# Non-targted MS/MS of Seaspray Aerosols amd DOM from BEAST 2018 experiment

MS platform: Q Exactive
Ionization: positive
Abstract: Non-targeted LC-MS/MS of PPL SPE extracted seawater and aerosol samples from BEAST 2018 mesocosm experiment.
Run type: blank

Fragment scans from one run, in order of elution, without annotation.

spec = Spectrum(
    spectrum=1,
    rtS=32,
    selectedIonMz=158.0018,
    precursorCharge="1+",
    ms2=[
    (78.997, 8),
    (97.007, 38),
    (106.991, 43),
    (116.961, 4),
    (125.002, 100),
    (134.971, 6),
    (148.017, 5)
]
)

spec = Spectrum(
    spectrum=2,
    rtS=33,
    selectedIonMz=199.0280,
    ms2=[
    (97.007, 18),
    (106.991, 34),
    (116.961, 10),
    (125.002, 100),
    (134.972, 16),
    (148.017, 5),
    (158.002, 46),
    (176.012, 36)
]
)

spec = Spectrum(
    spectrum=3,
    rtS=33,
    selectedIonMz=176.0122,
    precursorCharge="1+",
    ms2=[
    (97.007, 23),
    (106.991, 31),
    (125.002, 100),
    (148.017, 7),
    (158.002, 22),
    (176.012, 19)
]
)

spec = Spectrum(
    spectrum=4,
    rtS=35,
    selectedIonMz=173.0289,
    ms2=[
    (99.003, 10),
    (122.018, 53),
    (132.003, 13),
    (150.013, 100),
    (173.029, 6)
]
)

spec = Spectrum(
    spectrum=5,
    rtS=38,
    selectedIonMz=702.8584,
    ms2=[
    (90.976, 37),
    (158.963, 47),
    (226.950, 100),
    (294.936, 6),
    (362.924, 24),
    (430.911, 7)
]
)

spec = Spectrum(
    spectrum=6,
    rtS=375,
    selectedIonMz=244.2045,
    ms2=[
    (86.060, 6),
    (100.075, 14),
    (226.215, 100),
    (244.204, 44)
]
)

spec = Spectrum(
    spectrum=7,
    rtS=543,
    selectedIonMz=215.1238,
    ms2=[
    (102.000, 100),
    (103.004, 33),
    (215.128, 76)
]
)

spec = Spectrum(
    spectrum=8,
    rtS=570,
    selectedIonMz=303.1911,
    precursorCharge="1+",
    ms2=[
    (81.069, 6),
    (90.976, 14),
    (115.859, 5),
    (129.102, 6),
    (194.117, 6),
    (239.021, 9),
    (257.031, 14),
    (294.832, 6),
    (303.192, 100)
]
)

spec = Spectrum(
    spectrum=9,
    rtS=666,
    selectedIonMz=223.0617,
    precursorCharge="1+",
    ms2=[
    (89.059, 3),
    (91.057, 4),
    (93.044, 3),
    (110.071, 3),
    (149.022, 4),
    (177.112, 4),
    (177.127, 3),
    (192.977, 3),
    (199.999, 3),
    (207.031, 7),
    (209.010, 6),
    (210.990, 2),
    (223.062, 100)
]
)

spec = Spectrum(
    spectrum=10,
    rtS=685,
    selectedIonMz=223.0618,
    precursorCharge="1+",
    ms2=[
    (89.068, 5),
    (91.057, 8),
    (97.076, 7),
    (111.091, 7),
    (123.079, 6),
    (131.152, 6),
    (159.115, 5),
    (177.112, 14),
    (199.985, 6),
    (205.169, 16),
    (207.030, 7),
    (223.063, 100)
]
)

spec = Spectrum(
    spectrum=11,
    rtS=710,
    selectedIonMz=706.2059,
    ms2=[
    (91.057, 100),
    (93.054, 20),
    (167.055, 26),
    (223.063, 20),
    (225.041, 23),
    (285.006, 22),
    (287.005, 35),
    (300.057, 21),
    (301.057, 44),
    (356.068, 20),
    (357.065, 75),
    (358.067, 26),
    (359.064, 30),
    (361.025, 42),
    (363.022, 22),
    (383.138, 29),
    (439.199, 52),
    (495.263, 97),
    (551.325, 40),
    (607.386, 48),
    (638.423, 75),
    (663.448, 30)
]
)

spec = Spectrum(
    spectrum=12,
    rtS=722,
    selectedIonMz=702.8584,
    ms2=[
    (90.976, 36),
    (91.057, 6),
    (158.963, 46),
    (226.950, 100),
    (294.937, 4),
    (362.924, 19),
    (430.910, 5)
]
)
